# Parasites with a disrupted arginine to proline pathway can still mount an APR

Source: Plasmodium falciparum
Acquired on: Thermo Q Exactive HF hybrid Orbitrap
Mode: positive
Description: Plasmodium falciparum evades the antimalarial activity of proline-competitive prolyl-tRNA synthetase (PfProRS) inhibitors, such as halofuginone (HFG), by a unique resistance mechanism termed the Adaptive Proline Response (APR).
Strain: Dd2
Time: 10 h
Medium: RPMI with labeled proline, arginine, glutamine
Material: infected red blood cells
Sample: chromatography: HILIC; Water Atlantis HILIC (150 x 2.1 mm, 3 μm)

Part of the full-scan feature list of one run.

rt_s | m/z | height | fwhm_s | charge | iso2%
322 | 186.221 | 1.2e6 | 13 | - | -
322 | 250.987 | 1.1e6 | 4 | - | -
322 | 102.128 | 4.4e5 | 11 | - | -
323 | 141.000 | 7.3e5 | 17 | - | -
323 | 158.027 | 2.1e6 | 6 | - | -
323 | 269.976 | 4.5e5 | 11 | - | -
323 | 176.961 | 3.9e5 | 10 | - | -
325 | 124.087 | 3.7e6 | 1 | - | -
325 | 527.402 | 4.0e5 | 4 | 2 | -
325 | 250.987 | 1.3e6 | 3 | - | -
325 | 339.288 | 3.8e5 | 4 | 1 | -
328 | 100.075 | 2.8e6 | 2 | - | -
328 | 74.096 | 7.9e5 | 15 | - | -
328 | 118.065 | 8.1e5 | 20 | - | -
328 | 158.027 | 2.0e6 | 7 | 1 | 5
329 | 100.075 | 3.1e6 | 5 | - | -
329 | 196.169 | 2.9e6 | 3 | 1 | 1
330 | 284.098 | 2.2e6 | 5 | 1 | -
330 | 250.987 | 1.6e6 | 7 | - | -
330 | 172.133 | 8.6e5 | 22 | - | -
330 | 196.169 | 2.9e6 | 1 | - | -
330 | 80.948 | 5.2e5 | 13 | - | -
330 | 265.003 | 4.1e5 | 14 | - | -
331 | 216.085 | 1.1e6 | 12 | - | -
331 | 113.034 | 5.5e5 | 2 | - | -
331 | 147.040 | 4.2e5 | 2 | - | -
332 | 196.169 | 2.8e6 | 3 | - | -
332 | 195.088 | 6.0e5 | 11 | 1 | -
332 | 152.056 | 3.1e6 | 5 | - | -
333 | 100.075 | 2.7e6 | 7 | - | -
333 | 549.415 | 4.7e5 | 3 | 2 | -
333 | 776.557 | 2.5e6 | 4 | 1 | -
333 | 774.540 | 9.6e5 | 3 | 1 | -
334 | 781.591 | 1.8e6 | 3 | 1 | -
335 | 778.572 | 3.6e6 | 3 | 1 | -
335 | 153.060 | 2.3e6 | 1 | - | -
335 | 748.525 | 1.9e6 | 2 | 1 | -
335 | 83.616 | 3.8e5 | 3 | - | -
335 | 118.065 | 7.8e5 | 20 | - | -
335 | 216.085 | 1.0e6 | 6 | - | -
335 | 174.038 | 6.5e5 | 2 | - | -
336 | 344.227 | 1.6e6 | 6 | - | -
336 | 790.536 | 9.1e5 | 4 | 1 | -
336 | 196.169 | 2.7e6 | 3 | - | -
336 | 153.053 | 9.9e5 | 2 | 1 | 11
337 | 153.053 | 9.1e5 | 2 | 1 | 12
338 | 124.087 | 2.6e6 | 2 | - | -
338 | 792.552 | 1.5e6 | 4 | 1 | -
338 | 796.584 | 4.3e5 | 3 | 1 | 12
338 | 794.567 | 1.7e6 | 3 | 1 | -
338 | 174.038 | 1.0e6 | 6 | - | -
338 | 782.604 | 5.0e5 | 3 | 1 | 15
338 | 199.189 | 4.3e5 | 3 | 1 | -
338 | 153.060 | 1.9e6 | 2 | - | -
338 | 153.053 | 7.8e5 | 2 | - | -
338 | 754.572 | 7.7e5 | 3 | 1 | 15
338 | 730.573 | 7.2e5 | 2 | 1 | 13
338 | 728.557 | 6.6e5 | 2 | 1 | -
338 | 754.536 | 5.0e5 | 2 | 1 | -
338 | 762.504 | 4.4e5 | 3 | 1 | -
339 | 726.542 | 4.8e5 | 4 | - | -
339 | 136.062 | 1.2e6 | 2 | - | -
340 | 158.027 | 2.1e6 | 2 | - | -
340 | 100.075 | 2.4e6 | 5 | - | -
340 | 702.541 | 8.2e5 | 3 | 1 | 9
340 | 124.087 | 2.4e6 | 4 | - | -
341 | 158.027 | 2.1e6 | 4 | - | -
341 | 141.000 | 7.3e5 | 3 | - | -
341 | 136.062 | 2.1e6 | 1 | 1 | -
341 | 199.188 | 4.6e5 | 1 | - | -
342 | 196.169 | 2.4e6 | 2 | - | -
342 | 730.536 | 7.7e5 | 3 | 1 | -
342 | 732.552 | 1.2e6 | 3 | 1 | 13
342 | 79.836 | 6.5e5 | 2 | - | -
343 | 136.062 | 1.4e6 | 2 | - | -
343 | 577.518 | 5.6e5 | 3 | 1 | -
343 | 79.837 | 4.9e5 | 3 | - | -
343 | 79.836 | 7.6e5 | 4 | - | -
343 | 174.038 | 4.0e5 | 2 | - | -
343 | 198.185 | 3.3e6 | 2 | - | -
344 | 100.075 | 2.3e6 | 2 | - | -
344 | 704.521 | 1.5e6 | 4 | 1 | 9
345 | 124.087 | 2.1e6 | 1 | - | -
345 | 141.000 | 6.4e5 | 3 | - | -
345 | 198.185 | 3.5e6 | 2 | - | -
345 | 196.169 | 2.5e6 | 1 | - | -
345 | 702.505 | 4.3e5 | 3 | 1 | -
345 | 100.075 | 2.4e6 | 1 | - | -
345 | 688.489 | 1.1e6 | 3 | 1 | -
345 | 279.093 | 8.7e5 | 5 | - | -
346 | 174.038 | 5.1e5 | 4 | - | -
346 | 692.521 | 6.7e5 | 3 | 1 | 15
346 | 686.473 | 5.4e5 | 3 | 1 | -
346 | 100.076 | 2.4e6 | 1 | - | -
347 | 124.087 | 2.3e6 | 3 | - | -
347 | 158.027 | 1.6e6 | 1 | 1 | -
347 | 339.288 | 8.3e5 | 3 | 1 | -
347 | 196.169 | 2.8e6 | 2 | - | -
347 | 216.085 | 9.6e5 | 6 | - | -
348 | 662.474 | 5.5e5 | 3 | 1 | -
348 | 195.087 | 4.3e5 | 3 | - | -
348 | 196.169 | 2.8e6 | 1 | - | -
348 | 788.541 | 2.3e6 | 5 | 1 | -
348 | 790.557 | 1.3e6 | 5 | 1 | 9
348 | 786.526 | 9.4e5 | 5 | 1 | -
348 | 258.278 | 4.9e5 | 1 | - | -
348 | 593.441 | 3.8e5 | 4 | 1 | -
348 | 784.510 | 3.8e5 | 6 | 1 | -
349 | 196.169 | 2.9e6 | 2 | - | -
350 | 258.278 | 8.4e5 | 4 | 1 | -
350 | 124.087 | 2.3e6 | 5 | - | -
350 | 279.093 | 1.0e6 | 4 | - | -
350 | 762.525 | 8.8e5 | 4 | 1 | 6
350 | 732.552 | 1.2e6 | 3 | 1 | 12
351 | 199.188 | 5.5e5 | 8 | 1 | -
351 | 172.133 | 6.7e5 | 20 | - | -
351 | 730.536 | 4.3e5 | 3 | 1 | -
351 | 312.362 | 6.7e5 | 5 | 1 | -
351 | 196.169 | 2.9e6 | 5 | - | -
351 | 100.075 | 2.8e6 | 7 | - | -
352 | 302.304 | 6.1e5 | 5 | - | -
353 | 289.292 | 1.2e6 | 1 | - | -
353 | 304.284 | 5.6e5 | 9 | 1 | -
354 | 388.253 | 1.4e6 | 5 | - | -
354 | 230.247 | 1.3e6 | 2 | 1 | 1
355 | 102.128 | 3.9e5 | 22 | - | -
355 | 330.299 | 7.7e5 | 6 | - | -
355 | 284.330 | 6.8e5 | 7 | 1 | -
356 | 216.085 | 9.9e5 | 10 | - | -
356 | 141.000 | 7.0e5 | 14 | - | -
356 | 196.169 | 3.0e6 | 2 | - | -
356 | 100.075 | 2.9e6 | 3 | - | -
356 | 124.087 | 2.2e6 | 8 | - | -
356 | 279.093 | 9.9e5 | 45 | - | -
356 | 118.065 | 6.9e5 | 4 | - | -
357 | 195.088 | 4.8e5 | 9 | - | -
357 | 100.075 | 2.7e6 | 1 | - | -
358 | 130.159 | 1.8e6 | 1 | - | -
358 | 636.422 | 3.7e5 | 3 | 1 | -
358 | 186.221 | 3.3e6 | 1 | - | -
358 | 202.216 | 7.1e5 | 8 | 1 | -
358 | 195.087 | 4.7e5 | 1 | - | -
358 | 214.086 | 4.3e5 | 2 | - | -
358 | 130.159 | 3.0e6 | 1 | 1 | -
358 | 196.169 | 3.0e6 | 2 | - | -
358 | 634.406 | 6.3e5 | 3 | 1 | -
358 | 272.294 | 4.0e5 | 5 | 1 | -
359 | 100.076 | 2.9e6 | 2 | - | -
359 | 216.085 | 9.4e5 | 2 | - | -
359 | 118.065 | 7.2e5 | 3 | - | -
359 | 158.027 | 1.9e6 | 5 | - | -
359 | 100.075 | 3.0e6 | 2 | - | -
360 | 130.159 | 3.6e6 | 1 | - | -
360 | 195.087 | 5.1e5 | 2 | - | -
360 | 130.159 | 3.5e6 | 3 | - | -
360 | 196.169 | 3.1e6 | 1 | - | -
360 | 163.133 | 3.9e5 | 6 | - | -
361 | 608.391 | 1.4e6 | 3 | 1 | 8
361 | 172.133 | 6.5e5 | 6 | - | -
362 | 124.087 | 1.9e6 | 2 | - | -
362 | 141.000 | 6.7e5 | 2 | - | -
362 | 74.096 | 6.9e5 | 18 | - | -
362 | 112.050 | 4.4e5 | 1 | - | -
363 | 266.074 | 7.6e5 | 1 | - | -
363 | 196.169 | 3.1e6 | 2 | - | -
363 | 244.263 | 1.3e6 | 5 | 1 | -
363 | 195.087 | 5.7e5 | 9 | - | -
364 | 158.027 | 1.6e6 | 2 | - | -
364 | 266.074 | 1.4e6 | 1 | - | -
364 | 102.128 | 4.1e5 | 3 | - | -
364 | 112.050 | 2.1e6 | 1 | - | -
364 | 124.087 | 1.9e6 | 2 | - | -
364 | 199.188 | 6.0e5 | 4 | - | -
364 | 746.568 | 4.5e5 | 4 | - | -
365 | 202.216 | 3.8e5 | 7 | - | -
365 | 244.092 | 3.2e6 | 2 | - | -
365 | 203.139 | 2.3e6 | 5 | 1 | -
365 | 558.317 | 1.9e6 | 3 | 1 | 6
365 | 768.549 | 4.2e5 | 4 | 1 | 10
365 | 102.128 | 3.7e5 | 2 | - | -
365 | 124.087 | 2.0e6 | 3 | - | -
365 | 141.000 | 6.6e5 | 5 | - | -
366 | 100.075 | 3.0e6 | 4 | - | -
366 | 244.092 | 3.4e6 | 2 | 1 | -
366 | 74.096 | 7.7e5 | 6 | - | -
366 | 266.074 | 3.1e6 | 4 | - | -
366 | 554.286 | 6.9e5 | 3 | 1 | -
366 | 509.159 | 4.0e5 | 3 | - | -
367 | 187.225 | 3.4e6 | 21 | - | -
367 | 487.177 | 2.5e6 | 3 | 1 | 4
367 | 556.302 | 1.1e6 | 3 | 1 | -
367 | 196.169 | 3.0e6 | 4 | - | -
367 | 141.958 | 8.6e5 | 1 | - | -
367 | 182.985 | 8.4e5 | 1 | - | -
367 | 158.027 | 1.8e6 | 4 | - | -
367 | 216.085 | 9.8e5 | 15 | - | -
368 | 552.269 | 3.8e5 | 3 | 1 | 5
368 | 124.087 | 1.8e6 | 1 | - | -
368 | 100.075 | 3.0e6 | 2 | - | -
369 | 508.302 | 1.2e6 | 3 | 1 | 4
369 | 432.279 | 1.0e6 | 5 | 1 | 3
369 | 163.133 | 3.8e5 | 4 | - | -
369 | 199.188 | 5.8e5 | 3 | 1 | -
369 | 172.133 | 5.7e5 | 17 | - | -
369 | 197.173 | 4.3e5 | 17 | - | -
369 | 195.087 | 4.8e5 | 2 | - | -
370 | 182.985 | 5.4e5 | 2 | - | -
370 | 141.958 | 4.7e5 | 2 | - | -
370 | 163.133 | 3.9e5 | 4 | - | -
371 | 196.169 | 3.0e6 | 3 | - | -
371 | 130.159 | 3.2e6 | 1 | - | -
371 | 118.065 | 6.6e5 | 8 | - | -
372 | 195.087 | 5.1e5 | 3 | - | -
372 | 100.075 | 2.9e6 | 3 | - | -
372 | 250.079 | 9.2e5 | 2 | - | -
372 | 228.097 | 6.5e5 | 4 | 1 | -
373 | 455.188 | 2.0e6 | 3 | 1 | 3
373 | 250.079 | 1.0e6 | 3 | 1 | -
373 | 144.982 | 7.0e5 | 1 | - | -
373 | 100.075 | 2.9e6 | 3 | - | -
373 | 158.027 | 1.5e6 | 3 | - | -
374 | 199.188 | 5.8e5 | 5 | - | -
375 | 74.096 | 7.5e5 | 2 | - | -
375 | 196.169 | 3.1e6 | 6 | - | -
375 | 124.087 | 1.9e6 | 10 | - | -
375 | 141.958 | 1.1e6 | 3 | - | -
375 | 195.088 | 4.8e5 | 4 | - | -
375 | 163.133 | 4.3e5 | 2 | - | -
376 | 130.159 | 3.5e6 | 5 | - | -
376 | 158.027 | 1.7e6 | 2 | - | -
376 | 118.065 | 6.4e5 | 33 | - | -
376 | 100.075 | 2.9e6 | 3 | - | -
376 | 199.188 | 5.8e5 | 2 | 1 | -
377 | 144.982 | 3.1e6 | 3 | 1 | 45
377 | 369.383 | 5.4e5 | 3 | 1 | -
377 | 235.180 | 9.9e5 | 8 | - | -
378 | 158.027 | 2.0e6 | 3 | 1 | -
378 | 141.000 | 7.0e5 | 9 | - | -
379 | 127.073 | 1.1e6 | 5 | 1 | -
379 | 172.956 | 6.2e5 | 2 | - | -
379 | 199.188 | 5.8e5 | 2 | - | -
379 | 98.512 | 4.0e5 | 2 | - | -
379 | 114.066 | 8.2e5 | 1 | - | -
379 | 74.096 | 7.6e5 | 4 | - | -
379 | 100.075 | 2.9e6 | 3 | - | -
379 | 124.087 | 1.9e6 | 1 | - | -
380 | 182.985 | 2.3e6 | 3 | 1 | 9
380 | 141.958 | 2.0e6 | 3 | 1 | 4
380 | 102.128 | 4.6e5 | 12 | - | -
380 | 124.087 | 1.7e6 | 2 | - | -
380 | 170.081 | 6.4e5 | 7 | 1 | -
381 | 114.066 | 2.2e6 | 3 | - | -
381 | 100.075 | 2.8e6 | 1 | - | -
382 | 216.085 | 8.2e5 | 2 | - | -
382 | 196.169 | 3.3e6 | 4 | - | -
382 | 100.075 | 3.0e6 | 4 | - | -
382 | 124.087 | 1.9e6 | 5 | - | -
382 | 74.096 | 8.0e5 | 3 | - | -
382 | 502.292 | 5.2e5 | 3 | 1 | 5
382 | 195.087 | 4.8e5 | 3 | - | -
382 | 130.159 | 1.7e6 | 4 | - | -
382 | 182.985 | 1.5e6 | 6 | - | -
382 | 141.958 | 1.3e6 | 7 | - | -
382 | 146.980 | 8.8e5 | 3 | - | -
383 | 114.066 | 2.3e6 | 3 | 1 | -
383 | 476.306 | 6.7e5 | 4 | 1 | -
383 | 236.114 | 6.3e5 | 18 | 1 | -
383 | 163.133 | 4.1e5 | 3 | - | -
384 | 144.982 | 1.8e6 | 2 | - | -
385 | 216.085 | 8.4e5 | 7 | - | -
385 | 100.075 | 2.9e6 | 2 | - | -
385 | 158.027 | 1.7e6 | 5 | - | -
385 | 130.159 | 1.4e6 | 3 | - | -
385 | 195.087 | 4.6e5 | 7 | - | -
386 | 74.096 | 8.4e5 | 5 | - | -
386 | 194.115 | 5.9e5 | 16 | - | -
386 | 156.138 | 4.9e5 | 10 | 1 | -
386 | 100.075 | 2.8e6 | 2 | - | -
386 | 158.027 | 1.4e6 | 1 | 1 | -
387 | 102.128 | 5.9e5 | 7 | - | -
388 | 210.135 | 4.0e5 | 2 | - | -
388 | 102.128 | 6.3e5 | 1 | - | -
388 | 143.118 | 5.4e5 | 4 | - | -
389 | 124.087 | 1.9e6 | 1 | - | -
389 | 130.159 | 1.2e6 | 5 | - | -
389 | 210.135 | 4.9e5 | 2 | 1 | -
389 | 203.052 | 1.2e6 | 5 | - | -
389 | 165.113 | 1.1e6 | 5 | - | -
389 | 194.115 | 6.6e5 | 4 | 1 | -
389 | 293.083 | 7.7e5 | 8 | 1 | -
390 | 199.188 | 6.0e5 | 11 | - | -
390 | 124.087 | 2.1e6 | 2 | - | -
390 | 195.087 | 4.7e5 | 2 | - | -
390 | 163.133 | 4.0e5 | 3 | - | -
390 | 144.982 | 1.3e6 | 3 | - | -
390 | 74.096 | 8.1e5 | 5 | - | -
390 | 102.128 | 6.7e5 | 2 | - | -
391 | 196.169 | 3.2e6 | 9 | - | -
391 | 124.087 | 2.2e6 | 1 | - | -
391 | 165.113 | 1.3e6 | 3 | - | -
391 | 143.118 | 6.4e5 | 3 | - | -
392 | 100.075 | 3.1e6 | 2 | 1 | -
392 | 124.087 | 2.4e6 | 1 | - | -
392 | 146.165 | 1.1e6 | 1 | - | -
392 | 171.149 | 5.2e5 | 33 | - | -
392 | 118.086 | 4.2e5 | 22 | - | -
392 | 125.986 | 4.1e5 | 11 | - | -
392 | 216.085 | 9.2e5 | 8 | - | -
393 | 182.985 | 2.4e6 | 1 | - | -
393 | 141.958 | 2.3e6 | 1 | - | -
393 | 144.982 | 1.8e6 | 2 | - | -
393 | 146.980 | 8.4e5 | 3 | - | -
394 | 199.188 | 5.8e5 | 4 | - | -
394 | 100.112 | 5.6e5 | 2 | - | -
394 | 124.087 | 3.3e6 | 3 | - | -
395 | 100.075 | 2.9e6 | 3 | - | -
395 | 165.113 | 1.4e6 | 5 | 1 | -
395 | 144.982 | 1.3e6 | 1 | - | -
395 | 102.128 | 8.0e5 | 4 | - | -
395 | 143.118 | 7.9e5 | 4 | 1 | -
395 | 100.112 | 6.4e5 | 4 | 1 | -
395 | 116.107 | 4.5e5 | 8 | 1 | -
395 | 74.096 | 1.1e6 | 11 | - | -
395 | 130.159 | 1.1e6 | 5 | - | -
395 | 279.093 | 8.7e5 | 4 | - | -
395 | 182.985 | 8.1e5 | 3 | - | -
395 | 163.133 | 4.0e5 | 6 | - | -
396 | 520.332 | 3.9e5 | 4 | 1 | -
396 | 100.076 | 2.5e6 | 1 | - | -
396 | 146.980 | 5.7e5 | 4 | - | -
397 | 100.075 | 2.8e6 | 1 | - | -
397 | 199.188 | 5.5e5 | 2 | - | -
398 | 165.113 | 1.2e6 | 3 | - | -
398 | 143.118 | 7.7e5 | 2 | - | -
398 | 182.985 | 7.8e5 | 4 | - | -
398 | 141.000 | 5.3e5 | 4 | - | -
398 | 101.071 | 7.2e5 | 3 | - | -
398 | 100.112 | 4.6e5 | 2 | - | -
398 | 116.107 | 4.0e5 | 2 | - | -
399 | 158.027 | 1.4e6 | 4 | - | -
399 | 141.000 | 5.2e5 | 1 | - | -
399 | 124.087 | 3.5e6 | 2 | - | -
399 | 143.118 | 6.8e5 | 5 | - | -
400 | 766.572 | 2.6e6 | 3 | 1 | -
400 | 184.073 | 7.9e5 | 1 | - | -
400 | 140.143 | 6.3e5 | 3 | - | -
400 | 794.603 | 8.9e5 | 5 | 1 | -
400 | 792.588 | 4.3e5 | 5 | - | -
400 | 124.087 | 3.2e6 | 1 | - | -
400 | 102.128 | 1.3e6 | 6 | - | -
401 | 100.075 | 2.3e6 | 3 | - | -
401 | 114.066 | 6.3e5 | 3 | - | -
401 | 158.027 | 1.4e6 | 3 | - | -
401 | 796.619 | 4.9e5 | 4 | 1 | 10
401 | 141.000 | 4.7e5 | 3 | - | -
401 | 184.073 | 1.1e6 | 2 | - | -
401 | 796.583 | 1.0e6 | 4 | 1 | -
401 | 86.950 | 6.5e5 | 1 | - | -
402 | 772.619 | 5.0e5 | 5 | 1 | 12
402 | 770.604 | 4.3e5 | 3 | 1 | -
402 | 87.622 | 4.3e5 | 1 | - | -
402 | 87.398 | 4.0e5 | 2 | - | -
403 | 86.951 | 8.0e5 | 2 | - | -
403 | 87.622 | 7.2e5 | 1 | - | -
403 | 768.588 | 1.4e6 | 3 | 1 | -
403 | 205.097 | 9.2e5 | 3 | 1 | -
403 | 794.567 | 6.0e5 | 4 | 1 | -
403 | 140.143 | 5.9e5 | 3 | 1 | -
403 | 87.062 | 3.9e5 | 4 | - | -
403 | 124.087 | 2.7e6 | 3 | - | -
403 | 745.592 | 1.0e6 | 3 | 1 | 4
403 | 86.950 | 8.1e5 | 2 | - | -
403 | 188.070 | 7.1e5 | 2 | 1 | -
403 | 798.598 | 4.4e5 | 3 | 1 | -
403 | 778.536 | 3.8e5 | 4 | - | -
403 | 141.000 | 4.5e5 | 8 | - | -
404 | 744.589 | 2.1e6 | 4 | - | -
404 | 87.734 | 1.0e6 | 4 | - | -
404 | 87.399 | 1.6e6 | 3 | - | -
404 | 87.622 | 2.7e6 | 3 | - | -
404 | 428.372 | 1.7e6 | 4 | 1 | -
404 | 742.573 | 1.4e6 | 3 | 1 | -
404 | 87.734 | 1.1e6 | 3 | - | -
404 | 87.623 | 1.1e6 | 4 | - | -
404 | 87.510 | 9.7e5 | 4 | - | -
404 | 87.174 | 8.6e5 | 4 | - | -
404 | 197.151 | 7.2e5 | 3 | - | -
404 | 87.511 | 6.0e5 | 3 | - | -
404 | 87.175 | 5.3e5 | 4 | - | -
404 | 196.648 | 5.2e5 | 4 | 1 | -
404 | 197.154 | 4.1e5 | 4 | 2 | -
404 | 87.286 | 3.9e5 | 4 | - | -
404 | 768.552 | 3.8e5 | 4 | 1 | -
405 | 87.398 | 2.0e6 | 4 | - | -
405 | 196.169 | 1.9e6 | 7 | - | -
405 | 84.508 | 8.6e5 | 1 | - | -
405 | 198.185 | 2.6e6 | 2 | - | -
405 | 730.573 | 9.1e5 | 3 | 1 | 14
406 | 86.065 | 4.0e5 | 3 | - | -
406 | 84.509 | 2.8e6 | 1 | - | -
